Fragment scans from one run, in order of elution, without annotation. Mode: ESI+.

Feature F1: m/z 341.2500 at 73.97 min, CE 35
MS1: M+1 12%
325.252 = 100

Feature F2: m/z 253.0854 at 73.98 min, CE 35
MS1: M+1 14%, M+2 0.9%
128.901 = 12
151.043 = 100
152.000 = 19
197.107 = 7
225.250 = 11
226.122 = 4
238.131 = 17
239.151 = 7

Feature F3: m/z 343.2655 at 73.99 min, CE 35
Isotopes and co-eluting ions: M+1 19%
325.312 = 100

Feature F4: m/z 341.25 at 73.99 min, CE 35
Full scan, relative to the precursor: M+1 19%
247.168 = 6
323.221 = 100

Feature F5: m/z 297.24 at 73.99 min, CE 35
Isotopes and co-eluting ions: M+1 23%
155.103 = 4
196.898 = 8
237.210 = 5
239.158 = 16
261.202 = 6
279.141 = 100

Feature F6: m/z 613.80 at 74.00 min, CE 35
253.229 = 17
304.195 = 17
335.042 = 15
339.376 = 9
348.072 = 33
355.993 = 9
357.166 = 31
373.346 = 25
398.874 = 18
401.325 = 13
435.484 = 15
449.090 = 6
455.367 = 52
465.319 = 13
469.149 = 15
474.999 = 22
483.318 = 24
491.991 = 18
492.947 = 14
493.589 = 15
499.203 = 28
526.658 = 10
528.981 = 8
537.024 = 14
540.843 = 10
550.262 = 30
552.159 = 8
567.503 = 26
569.508 = 7
572.691 = 35
577.872 = 31
583.520 = 30
591.331 = 11
595.788 = 100
606.661 = 8

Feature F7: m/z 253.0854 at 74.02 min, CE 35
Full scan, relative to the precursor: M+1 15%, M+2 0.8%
128.948 = 10
150.987 = 100
151.995 = 22
167.118 = 6
197.200 = 6
198.121 = 10
225.090 = 6
236.267 = 5
238.185 = 25
239.115 = 6

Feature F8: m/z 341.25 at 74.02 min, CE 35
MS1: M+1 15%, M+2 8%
247.171 = 5
323.322 = 100

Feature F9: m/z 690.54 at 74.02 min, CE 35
396.348 = 47
449.870 = 14
463.697 = 64
467.805 = 24
516.363 = 37
519.156 = 100
528.220 = 17
623.279 = 21
625.075 = 19
640.609 = 27
644.317 = 18
651.622 = 72
654.573 = 43
673.412 = 59

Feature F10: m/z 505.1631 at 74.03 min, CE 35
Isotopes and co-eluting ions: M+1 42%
211.005 = 16
229.198 = 9
253.044 = 100
260.073 = 8
271.225 = 7
283.118 = 16
313.245 = 11
332.708 = 5
384.903 = 5
389.022 = 6
397.339 = 17
415.490 = 23
455.311 = 10
459.233 = 24
461.404 = 14
468.522 = 14
472.428 = 7
487.202 = 51
488.298 = 5
495.600 = 9

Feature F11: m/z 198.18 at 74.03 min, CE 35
69.024 = 43
69.975 = 6
71.942 = 17
78.908 = 20
82.969 = 100
84.108 = 13
92.962 = 17
94.956 = 25
96.853 = 95
97.943 = 14
98.918 = 7
100.061 = 32
106.990 = 28
109.103 = 10
109.900 = 10
110.996 = 47
112.053 = 5
114.069 = 31
121.021 = 62
123.043 = 10
123.927 = 6
125.056 = 24
128.134 = 62
135.064 = 19
137.962 = 29
142.166 = 22
152.086 = 16
153.108 = 9
163.025 = 52
180.013 = 76
181.098 = 29

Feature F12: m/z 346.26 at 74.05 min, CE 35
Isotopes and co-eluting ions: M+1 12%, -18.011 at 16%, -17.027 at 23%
144.909 = 5
154.951 = 5
159.092 = 4
163.151 = 5
170.981 = 5
196.998 = 20
199.160 = 19
211.152 = 11
221.259 = 10
223.283 = 25
224.912 = 6
227.167 = 5
233.114 = 5
240.981 = 16
253.286 = 27
274.179 = 6
275.273 = 26
279.244 = 19
286.067 = 4
293.271 = 42
299.936 = 10
304.707 = 12
309.879 = 15
311.118 = 7
315.041 = 20
328.199 = 100
328.976 = 53

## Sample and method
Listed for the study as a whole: food metagenome, blank sample
Mass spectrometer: LTQ-FT (Thermo Fisher Scientific)
This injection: organism: food metagenome; food: Yogurt
Title: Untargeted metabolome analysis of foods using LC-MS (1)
